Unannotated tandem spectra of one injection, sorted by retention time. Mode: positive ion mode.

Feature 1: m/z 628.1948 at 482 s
113.0550:28%;118.0843:29%;179.1387:26%;223.0587:38%;281.0475:38%;285.0057:31%;293.0612:38%;299.0666:47%;341.0298:36%;355.0689:100%;371.1034:85%;372.1100:40%;515.3375:26%;557.3557:25%

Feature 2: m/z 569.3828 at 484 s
267.2687:15%;277.1768:54%;278.1806:13%;279.1907:23%;280.1984:9%;285.2826:10%;295.2203:7%;327.1609:27%;328.1589:8%;329.1780:12%;566.2554:7%;566.3098:8%;567.3685:100%;569.3829:64%

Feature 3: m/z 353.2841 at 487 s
93.0775:14%;95.0835:30%;97.1023:17%;113.0809:27%;123.0454:14%;139.1087:17%;139.1491:15%;151.0727:16%;151.1508:15%;270.1218:18%;299.2888:16%;316.3135:15%;331.3021:45%;353.2863:100%

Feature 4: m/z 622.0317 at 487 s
135.0726:6%;179.1206:5%;290.9193:7%;331.2298:5%;331.9579:8%;355.0486:5%;383.2942:4%;417.3671:5%;540.0027:14%;558.0261:6%;619.4515:14%;619.5557:7%;620.4397:5%;622.0287:100%

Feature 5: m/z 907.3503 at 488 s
135.1057:2%;465.4003:2%;471.3344:2%;475.3944:2%;496.8220:2%;509.3274:3%;515.1990:4%;693.3681:2%;821.2536:2%;886.3608:4%;888.3843:2%;891.7607:2%;904.4668:2%;907.3519:100%

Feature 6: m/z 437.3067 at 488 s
238.9905:8%;289.2885:8%;312.1687:24%;313.1810:13%;375.3665:8%;389.3390:8%;395.2894:8%;396.3019:11%;397.3026:14%;417.3614:8%;435.2371:11%;435.2967:8%;435.3600:12%;437.3092:100%

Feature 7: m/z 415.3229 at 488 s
120.9954:41%;129.0923:27%;146.0241:26%;211.0753:27%;211.1182:36%;231.1510:45%;292.1981:35%;293.2876:41%;319.3385:31%;381.3398:31%;413.2359:47%;413.2608:40%;413.3561:31%;415.3202:100%

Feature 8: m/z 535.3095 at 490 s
123.1169:31%;124.0935:26%;282.2767:26%;312.1764:40%;313.1737:38%;321.2711:28%;365.2912:28%;417.2809:31%;471.3371:58%;522.3047:28%;532.3415:38%;533.3659:31%;533.4693:48%;535.3116:100%

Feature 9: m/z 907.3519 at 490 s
175.0701:17%;224.1271:19%;267.0861:17%;314.1903:25%;343.0945:17%;385.2715:16%;389.1428:19%;428.9092:17%;471.3414:20%;481.3777:16%;521.3805:19%;531.3218:29%;804.5641:22%;907.3513:100%

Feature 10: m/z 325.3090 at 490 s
109.0995:21%;114.0746:22%;175.1457:24%;184.9482:23%;207.8658:20%;243.8855:47%;255.2272:20%;267.2710:23%;280.0638:23%;285.2817:63%;303.2893:34%;307.2904:40%;312.7372:27%;325.3127:100%

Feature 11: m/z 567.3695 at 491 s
95.0072:7%;257.2231:7%;277.1745:38%;278.1906:10%;279.1937:9%;280.2057:9%;313.1853:9%;327.1549:9%;329.1722:13%;368.2531:6%;549.4102:9%;565.3143:11%;565.3666:7%;567.3699:100%

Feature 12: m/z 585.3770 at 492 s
111.0666:5%;113.0701:7%;117.0858:8%;145.0673:7%;300.9648:5%;361.1931:13%;401.2039:8%;402.2021:5%;418.2661:7%;473.3202:8%;516.1854:5%;583.3599:11%;583.4907:6%;585.3823:100%

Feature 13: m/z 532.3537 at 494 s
249.0675:20%;305.1295:29%;306.1337:6%;361.1924:58%;362.1968:15%;417.2559:35%;418.2572:6%;473.3173:100%;474.3203:31%;475.3284:4%;495.3014:10%

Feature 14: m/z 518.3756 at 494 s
249.0654:36%;250.0662:4%;281.0542:3%;305.1281:52%;306.1284:20%;361.1894:85%;362.2004:16%;417.2543:47%;418.2544:8%;473.3163:100%;474.3193:18%;475.3126:7%;518.3723:38%

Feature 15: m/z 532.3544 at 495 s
249.0643:13%;305.1299:29%;345.1603:6%;361.1923:55%;362.1952:16%;401.2223:12%;417.2548:35%;418.2555:11%;457.2845:13%;473.3166:100%;474.3211:32%;475.3214:6%;495.2954:15%;513.3481:10%

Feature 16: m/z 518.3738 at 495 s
249.0669:44%;250.0670:12%;305.1317:22%;361.1940:52%;362.1872:11%;417.2546:42%;418.2527:13%;473.3175:100%;474.3225:29%;475.3206:8%;479.2654:8%;515.3356:23%;516.3357:14%;518.3713:37%

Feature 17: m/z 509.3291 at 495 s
135.0804:16%;197.0593:27%;253.1260:17%;279.1347:23%;289.1421:12%;323.1305:20%;385.1041:13%;387.9583:17%;402.9780:16%;419.0010:12%;475.3363:21%;491.0502:21%;507.3651:22%;509.3280:100%

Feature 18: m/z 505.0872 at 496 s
326.9654:12%;384.9535:27%;385.9506:18%;400.9831:100%;401.9866:26%;402.9790:31%;418.9924:62%;419.9963:33%;420.9907:32%;489.0538:92%;490.0560:47%;491.0551:31%;492.0632:9%;505.0822:17%

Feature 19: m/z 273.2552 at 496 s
109.1017:20%;135.1130:19%;137.1307:9%;147.1138:13%;163.0953:12%;163.1463:32%;164.1485:37%;177.1660:16%;189.1635:13%;191.1769:38%;206.1028:24%;237.0015:15%;271.0793:16%;273.2555:100%

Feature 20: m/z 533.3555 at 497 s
76.0725:17%;95.0837:29%;123.1122:19%;207.2131:34%;208.2289:18%;361.1938:100%;417.2546:33%;449.3351:22%;458.2821:19%;473.3204:68%;475.2767:18%;495.3017:42%;496.3163:21%;531.3157:21%

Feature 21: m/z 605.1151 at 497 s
97.1143:29%;110.0639:21%;183.1568:26%;224.0561:18%;291.1221:19%;403.9941:19%;420.9861:27%;460.9707:19%;552.2533:21%;601.5658:27%;602.4962:62%;603.4177:32%;603.5009:33%;605.1136:100%

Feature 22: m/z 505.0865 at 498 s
291.1107:45%;347.1762:95%;384.9537:58%;400.9865:100%;401.9873:36%;403.2461:38%;418.9930:74%;420.9886:60%;459.2951:61%;460.3034:46%;489.0483:43%;490.0527:38%;491.0659:53%;503.4227:38%

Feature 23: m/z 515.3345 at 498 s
187.1449:4%;193.1086:5%;212.1381:4%;235.0513:26%;291.1122:37%;291.1972:4%;347.1736:60%;403.2384:47%;404.2402:5%;439.3117:4%;459.3012:100%;471.3069:4%;513.3569:15%;515.3344:17%

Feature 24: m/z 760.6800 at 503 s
195.1329:48%;196.1500:12%;197.1440:14%;237.1452:12%;255.1650:32%;307.2635:14%;338.3466:39%;339.3399:18%;401.3468:18%;423.3441:100%;424.3461:23%;636.3547:17%;757.6538:12%;760.6700:12%

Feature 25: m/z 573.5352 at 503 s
110.0866:2%;123.1175:8%;168.1006:3%;363.1694:3%;434.3925:4%;498.4810:2%;500.4448:20%;501.4457:4%;502.4620:5%;571.1251:9%;571.3455:3%;571.4005:19%;571.5179:3%;573.5347:100%

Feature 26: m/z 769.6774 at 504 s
164.9877:11%;179.0013:29%;180.9799:8%;180.9963:15%;182.9826:8%;194.9945:40%;205.0144:15%;213.0024:18%;229.0071:10%;230.9958:8%;265.2513:8%;322.1252:9%;345.1514:8%;769.6704:100%

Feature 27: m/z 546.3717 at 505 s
124.0851:4%;263.0796:30%;319.1445:38%;320.1458:5%;375.2073:73%;376.2113:19%;431.2681:54%;432.2400:5%;432.2776:18%;487.3330:100%;488.3357:33%;489.3324:8%;509.3146:16%;543.3710:7%

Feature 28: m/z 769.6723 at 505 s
87.0569:11%;164.9850:18%;165.9884:20%;178.9995:36%;194.9939:16%;195.9958:10%;197.0075:18%;213.0073:12%;230.9803:10%;239.0269:11%;611.0389:11%;707.1554:13%;767.1172:11%;769.6744:100%

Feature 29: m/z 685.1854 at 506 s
223.0628:64%;297.0816:28%;341.0168:47%;355.0675:83%;356.0679:23%;359.0293:27%;371.1004:100%;372.1004:33%;373.1011:22%;429.0875:73%;430.0873:33%;445.1177:57%;446.1197:27%;447.1154:27%

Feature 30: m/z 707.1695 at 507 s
223.0607:3%;297.0806:4%;301.0594:3%;355.0695:4%;356.0709:4%;357.0677:3%;371.0993:4%;372.1020:8%;373.0987:8%;429.0815:2%;431.0820:5%;446.1231:2%;447.1153:5%;707.1694:100%

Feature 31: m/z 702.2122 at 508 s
223.0627:46%;266.9968:30%;281.0480:34%;297.0832:17%;299.0579:24%;341.0176:40%;355.0719:52%;356.0682:32%;371.1019:100%;372.0968:33%;429.0888:33%;430.0871:27%;445.1208:56%;446.1232:31%

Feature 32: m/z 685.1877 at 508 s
223.0619:58%;225.0387:28%;268.9938:25%;281.0534:42%;299.0664:27%;355.0683:95%;356.0711:36%;357.0635:27%;371.1017:100%;372.1017:37%;373.1054:25%;429.0809:50%;445.1270:47%;446.1333:25%

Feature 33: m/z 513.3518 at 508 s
122.0723:19%;123.0855:13%;206.1432:15%;341.3013:14%;345.1630:46%;401.2337:27%;419.2380:13%;458.2942:16%;469.3406:14%;494.4255:13%;511.3537:35%;511.3953:14%;511.4255:16%;513.3536:100%

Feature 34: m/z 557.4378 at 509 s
123.1150:9%;163.0729:8%;177.0871:10%;209.0423:6%;209.1154:10%;292.1996:15%;363.1775:9%;445.2357:11%;449.3584:19%;450.3535:7%;486.4329:14%;525.4070:10%;526.4235:10%;557.4383:100%

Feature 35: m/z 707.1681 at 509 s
101.0703:16%;183.1312:28%;217.1022:14%;236.1052:14%;288.0102:14%;338.3387:18%;372.1092:17%;379.3399:20%;446.1119:27%;525.3409:14%;644.8549:21%;648.4303:14%;705.4434:16%;707.1725:100%

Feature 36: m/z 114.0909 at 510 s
113.0670:16%;114.0895:100%;114.1283:25%

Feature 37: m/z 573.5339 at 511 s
123.1161:9%;160.0773:3%;231.2002:3%;332.9351:3%;401.2243:3%;434.4066:5%;435.4263:3%;499.4416:3%;500.4451:37%;501.4480:10%;502.4534:7%;564.6451:3%;571.5202:6%;573.5338:100%

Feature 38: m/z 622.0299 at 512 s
110.0445:12%;111.0663:11%;229.9195:14%;287.9552:11%;291.2555:11%;291.9282:9%;351.9711:9%;373.9701:10%;394.9781:9%;540.0026:10%;579.3936:9%;619.4445:13%;619.4966:12%;622.0330:100%

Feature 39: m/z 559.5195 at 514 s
97.0988:19%;151.1432:17%;206.1218:21%;235.1957:16%;315.1300:15%;387.2014:26%;401.2215:16%;402.2340:29%;476.2955:15%;486.4480:21%;499.3145:28%;528.4719:18%;557.4055:27%;559.5219:100%

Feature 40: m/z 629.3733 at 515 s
131.0674:17%;173.1517:31%;243.1790:13%;272.1977:20%;305.2437:21%;329.3333:17%;351.1643:13%;355.2910:14%;393.2948:21%;446.1229:16%;567.4007:15%;568.3784:15%;627.3871:28%;629.3785:100%

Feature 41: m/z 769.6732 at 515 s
164.9854:13%;179.0039:18%;179.9966:8%;180.9885:6%;194.9946:11%;213.0036:11%;228.9993:11%;449.2903:7%;565.3015:7%;695.4339:9%;752.9867:9%;767.1385:8%;768.1425:6%;769.6767:100%

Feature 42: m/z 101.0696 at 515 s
100.0741:21%;101.0709:100%

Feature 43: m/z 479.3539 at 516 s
95.0908:7%;156.1379:7%;167.1799:7%;193.1990:9%;203.0179:7%;221.1354:31%;295.1653:8%;307.8198:7%;434.1201:8%;441.2947:7%;461.3850:7%;477.3507:16%;477.4084:8%;479.3528:100%

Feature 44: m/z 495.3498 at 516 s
152.9917:14%;165.1612:14%;223.1174:15%;237.1287:100%;238.1439:17%;309.1490:52%;337.2772:14%;414.9559:14%;436.3952:19%;453.3052:16%;457.2232:14%;457.3295:15%;493.3445:21%;495.3531:49%

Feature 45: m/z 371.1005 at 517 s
99.0602:18%;189.1661:19%;248.9985:21%;265.0161:20%;266.9997:13%;281.0541:18%;285.0097:25%;287.0021:14%;300.0601:17%;313.1644:13%;351.3648:16%;355.0716:100%;369.4179:21%;371.0994:17%

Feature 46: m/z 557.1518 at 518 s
165.1636:11%;175.0153:8%;237.1343:8%;240.1060:8%;373.0837:9%;373.2069:9%;401.2260:13%;429.2534:34%;457.2830:14%;486.4236:12%;513.3452:14%;514.3499:19%;541.3826:10%;557.1487:100%

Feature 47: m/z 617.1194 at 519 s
208.0326:2%;225.0446:2%;225.0643:2%;281.0548:2%;284.0449:2%;297.0817:3%;299.0739:4%;301.0616:3%;356.0693:3%;357.0670:5%;358.0745:2%;373.1066:2%;615.5721:4%;617.1206:100%

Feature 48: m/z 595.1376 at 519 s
223.0631:55%;225.0438:23%;265.0238:13%;281.0496:58%;282.0533:13%;283.0404:15%;297.0818:64%;298.0823:24%;299.0623:83%;300.0622:25%;355.0683:100%;356.0696:32%;357.0685:16%;371.0995:24%

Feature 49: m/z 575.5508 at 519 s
123.1150:14%;251.0432:4%;363.1677:7%;436.4093:6%;474.4658:5%;475.2862:6%;500.4393:5%;501.4505:4%;502.4521:18%;503.4582:4%;515.3281:5%;517.3450:3%;573.5361:33%;575.5500:100%

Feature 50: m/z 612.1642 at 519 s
207.0340:26%;223.0638:49%;225.0418:25%;281.0505:81%;282.0536:20%;297.0816:78%;298.0794:20%;299.0613:92%;300.0600:24%;355.0685:100%;356.0690:39%;357.0653:26%;371.1036:23%;612.1618:22%

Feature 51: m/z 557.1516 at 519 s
192.9946:14%;195.1351:22%;317.1289:30%;373.1023:16%;373.1999:21%;429.2530:76%;457.2848:15%;485.3170:56%;513.3399:18%;536.4313:13%;541.3763:100%;542.3854:24%;555.4315:21%;557.1568:38%

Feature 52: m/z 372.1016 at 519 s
135.1214:31%;155.1773:31%;164.1496:27%;217.1950:28%;265.0158:27%;266.9929:60%;267.9978:36%;353.3362:32%;354.3416:42%;355.0753:100%;355.3242:39%;356.0652:75%;358.0617:28%;370.3168:47%

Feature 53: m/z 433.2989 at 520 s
97.1010:36%;121.0462:22%;153.0040:17%;178.9966:29%;211.9854:17%;214.0076:22%;262.2609:18%;375.1430:18%;413.3852:38%;416.1499:21%;417.4030:43%;431.1753:23%;431.3922:44%;433.2977:100%

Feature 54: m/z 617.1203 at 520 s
223.0618:2%;225.0727:3%;282.0512:2%;297.0840:3%;298.0769:2%;299.0822:4%;300.0666:3%;301.0613:7%;356.0749:3%;357.0657:4%;373.0939:2%;597.1297:2%;615.5822:2%;617.1182:100%

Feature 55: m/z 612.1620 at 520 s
207.0343:24%;223.0632:77%;224.0657:34%;225.0415:25%;281.0511:52%;297.0843:91%;298.0849:20%;299.0629:62%;301.0591:19%;355.0686:100%;356.0673:19%;357.0694:25%;371.0994:45%;373.0832:20%

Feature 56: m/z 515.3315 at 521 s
110.0597:7%;123.1121:7%;233.0382:8%;307.1113:24%;342.3094:14%;363.1683:11%;364.1766:13%;404.1959:9%;419.2326:19%;421.2448:9%;457.2782:8%;475.2874:8%;513.3918:11%;515.3344:100%

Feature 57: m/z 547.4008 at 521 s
104.9196:39%;120.9926:100%;139.0057:39%;164.9743:41%;164.9903:38%;223.0689:44%;223.2020:40%;289.1732:40%;296.2897:42%;299.2729:38%;307.3026:58%;323.1677:37%;529.3735:51%;545.4560:50%

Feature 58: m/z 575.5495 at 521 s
101.0697:2%;123.1180:7%;167.0538:3%;359.0306:2%;436.4058:3%;474.4688:2%;475.0063:2%;475.2875:2%;500.4476:2%;502.4600:11%;503.4623:4%;563.0718:7%;573.5392:18%;575.5492:100%

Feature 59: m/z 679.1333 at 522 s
118.0913:7%;214.1534:7%;223.0612:8%;225.0433:6%;226.0618:5%;233.1832:6%;255.9993:6%;279.1992:6%;343.0096:5%;361.1482:8%;371.0963:6%;404.9601:6%;566.0775:6%;679.1303:100%

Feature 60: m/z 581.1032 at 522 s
147.0637:16%;149.0423:20%;265.0205:17%;299.0637:21%;359.0246:29%;475.0050:54%;475.9814:17%;563.0737:100%;564.0845:51%;565.0624:34%;578.4493:16%;578.5587:17%;579.1057:28%;579.4648:28%

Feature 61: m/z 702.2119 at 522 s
95.0868:35%;266.9936:56%;307.1059:41%;307.1867:32%;357.0440:38%;371.0956:62%;419.0795:34%;430.3382:31%;434.1970:30%;475.3521:44%;638.4781:41%;641.3681:31%;699.1607:34%;702.2047:100%

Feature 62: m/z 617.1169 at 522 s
124.0860:32%;130.0607:23%;180.9959:22%;285.9984:23%;289.1827:24%;299.0797:33%;427.2057:22%;476.3470:23%;557.3671:25%;614.4225:36%;614.6053:32%;615.4029:23%;615.5637:67%;617.1182:100%

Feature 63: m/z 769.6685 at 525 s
164.9838:7%;178.9980:19%;179.0277:5%;180.9947:6%;194.9927:16%;210.9833:5%;228.1249:8%;228.9977:6%;281.1106:6%;389.2525:4%;501.3210:5%;766.6028:4%;767.1591:7%;769.6750:100%

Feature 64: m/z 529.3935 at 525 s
179.1411:44%;263.2684:34%;303.1076:37%;327.2017:46%;359.1825:34%;363.2154:55%;415.2400:60%;416.2543:66%;450.4542:32%;471.2979:39%;472.3259:31%;512.4457:31%;527.3753:98%;529.3902:100%

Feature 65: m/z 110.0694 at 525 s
98.9984:10%;99.8613:4%;110.0716:100%

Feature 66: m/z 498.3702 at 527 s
159.0215:55%;160.0196:6%;215.0817:100%;216.0845:23%;229.0984:4%;233.0923:5%;271.1460:61%;272.1509:7%;312.1750:4%;383.2714:4%;439.3328:64%;440.3334:13%;441.3404:5%;495.4916:4%

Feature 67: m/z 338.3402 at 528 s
81.0667:6%;97.0648:7%;97.1034:5%;109.0964:5%;111.1253:6%;126.1326:5%;153.0539:6%;153.1635:5%;179.1095:6%;212.2066:8%;240.2309:9%;254.2431:7%;321.3175:13%;338.3380:100%

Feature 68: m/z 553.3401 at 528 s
257.2131:23%;281.2447:5%;355.2829:17%;441.2218:6%;497.2366:7%;497.2820:100%;498.2867:52%;499.2850:11%;537.4517:43%;538.3120:13%;538.4568:8%;550.6437:13%;551.3770:20%;551.6415:8%

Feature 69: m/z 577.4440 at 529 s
123.1174:32%;159.9951:6%;251.0444:9%;257.2118:7%;377.2697:9%;420.2590:7%;502.4598:22%;503.2353:6%;520.3600:7%;521.3581:7%;574.4504:6%;574.5389:11%;575.5531:100%;577.4474:75%

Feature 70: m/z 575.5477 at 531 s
123.1187:13%;139.1481:6%;168.1041:6%;251.0388:5%;318.2664:6%;321.2310:9%;436.4223:9%;500.4305:13%;501.4412:7%;502.4599:22%;509.3717:5%;557.5627:6%;573.5417:31%;575.5472:100%

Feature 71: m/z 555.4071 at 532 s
178.9930:8%;211.9833:8%;256.2265:9%;299.2295:11%;317.1389:9%;355.2795:10%;355.3066:9%;383.3018:9%;387.1901:18%;447.2655:8%;494.4742:9%;552.6336:11%;553.3837:17%;555.4044:100%

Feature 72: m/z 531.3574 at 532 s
84.0419:12%;113.1024:11%;195.1463:13%;206.1980:13%;274.1887:15%;345.2192:15%;393.3452:11%;459.4962:11%;499.4075:11%;500.3717:11%;513.4703:12%;529.4114:13%;529.4639:22%;531.3568:100%

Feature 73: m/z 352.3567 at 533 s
111.1127:7%;123.1124:5%;125.1380:6%;155.1752:6%;199.1118:6%;221.0189:6%;232.2088:5%;235.1653:5%;235.2679:4%;241.2016:7%;326.3173:6%;350.1957:6%;350.3382:5%;352.3570:100%

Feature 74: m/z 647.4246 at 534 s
101.0692:42%;133.0973:41%;182.9725:39%;184.2086:46%;423.1604:41%;568.3797:36%;591.5563:36%;593.3694:84%;603.4272:47%;607.3868:46%;609.4249:36%;626.5734:36%;645.3652:50%;647.4161:100%

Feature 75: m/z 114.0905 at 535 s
95.0863:7%;114.0900:100%

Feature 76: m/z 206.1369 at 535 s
162.1033:6%;163.1430:23%;166.1048:15%;170.1080:18%;180.1385:13%;189.0728:11%;206.1359:100%

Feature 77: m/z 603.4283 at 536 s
123.1165:14%;177.0920:15%;178.9996:18%;207.0983:19%;283.1585:13%;313.2468:19%;345.2119:16%;359.2018:16%;363.1722:15%;462.4350:14%;530.4824:23%;601.4832:54%;601.5650:66%;603.4286:100%

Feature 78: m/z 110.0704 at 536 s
109.0765:100%;110.0704:97%

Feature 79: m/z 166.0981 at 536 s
107.0610:94%;124.0732:56%;124.0898:63%;125.0856:100%;148.0924:73%;149.1331:59%

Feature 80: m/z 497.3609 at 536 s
121.0113:24%;121.0622:17%;167.1727:17%;181.0648:35%;191.1391:32%;221.2001:23%;237.1235:29%;435.3955:21%;437.3495:17%;464.4665:17%;475.3876:30%;480.4149:21%;495.3482:75%;497.3646:100%

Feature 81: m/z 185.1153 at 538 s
97.1073:81%;115.9647:95%;129.9681:86%;143.9729:100%;157.0679:56%;163.1156:70%

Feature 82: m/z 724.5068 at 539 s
437.1870:14%;493.2544:12%;495.2617:12%;511.2575:16%;549.3074:17%;567.3182:15%;605.3726:12%;623.3809:25%;625.3871:12%;661.4366:22%;662.4338:12%;679.4460:100%;680.4514:48%;724.5045:84%

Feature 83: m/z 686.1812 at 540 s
207.0311:16%;223.0632:56%;225.0438:19%;266.9998:30%;281.0508:59%;297.0799:18%;299.0625:46%;300.0660:15%;355.0711:100%;356.0725:31%;357.0688:17%;371.1000:48%;429.0907:19%;686.1820:65%

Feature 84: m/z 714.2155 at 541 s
101.0717:5%;185.1356:4%;221.0844:4%;243.1708:4%;285.0071:4%;293.2172:4%;355.0703:13%;359.0257:4%;371.1745:5%;372.1017:5%;553.3887:5%;711.1742:7%;712.1765:4%;714.2132:100%

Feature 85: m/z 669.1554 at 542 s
223.0619:20%;225.0437:15%;266.9977:17%;281.0528:23%;285.0088:16%;297.0816:20%;299.0616:27%;355.0700:100%;356.0706:30%;357.0702:15%;371.1018:79%;372.1012:32%;429.0844:21%;430.0903:16%

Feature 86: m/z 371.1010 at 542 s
147.0690:9%;225.0548:8%;250.9642:12%;266.9979:26%;268.0002:11%;268.9770:11%;281.0533:14%;285.0083:64%;286.0141:9%;299.0604:20%;355.0711:100%;356.0675:41%;357.0688:15%;371.1053:15%

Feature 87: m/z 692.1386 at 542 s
227.0338:3%;267.0014:3%;283.0470:5%;299.0591:4%;301.0569:3%;356.0744:4%;357.0673:4%;372.0983:3%;373.0963:4%;553.3945:3%;688.1824:4%;689.1903:9%;690.1824:6%;692.1385:100%

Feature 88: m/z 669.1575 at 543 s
223.0629:34%;225.0433:15%;266.9971:21%;281.0493:34%;285.0080:27%;297.0797:16%;299.0600:25%;355.0713:100%;356.0688:41%;357.0680:24%;371.1003:79%;372.1021:32%;373.0900:18%;429.0901:19%

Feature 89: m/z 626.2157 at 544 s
177.0873:22%;180.9830:20%;223.0640:62%;226.2478:21%;281.0598:33%;285.0065:29%;297.0823:40%;355.0606:64%;360.0302:21%;371.1021:100%;445.1182:31%;507.3258:21%;567.3679:25%;623.5195:23%

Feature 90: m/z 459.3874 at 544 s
85.0964:30%;111.1118:28%;149.0215:36%;169.1579:25%;169.1935:41%;189.1552:22%;235.0559:27%;286.3179:29%;291.1964:29%;327.3057:23%;439.4381:32%;457.3511:38%;457.3983:46%;459.3928:100%

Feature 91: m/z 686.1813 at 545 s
103.0415:31%;223.0637:100%;266.9979:37%;267.9998:33%;281.0529:88%;285.0108:48%;309.2754:32%;355.0706:82%;356.0709:87%;357.0631:38%;371.1031:85%;376.2260:33%;429.0930:33%;686.1819:68%

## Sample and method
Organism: Homo sapiens
Acquired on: maXis
Study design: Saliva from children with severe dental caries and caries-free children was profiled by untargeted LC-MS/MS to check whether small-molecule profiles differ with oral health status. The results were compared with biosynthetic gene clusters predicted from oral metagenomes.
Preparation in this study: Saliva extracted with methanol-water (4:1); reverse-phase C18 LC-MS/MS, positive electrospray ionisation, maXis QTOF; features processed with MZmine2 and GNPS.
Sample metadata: method: C18 reverse phase, ESI positive, maXis; dentition stage: Mixed; material: saliva; clinical group: healthy, caries free; extract: methanol-water (4:1)
Project: Children Saliva
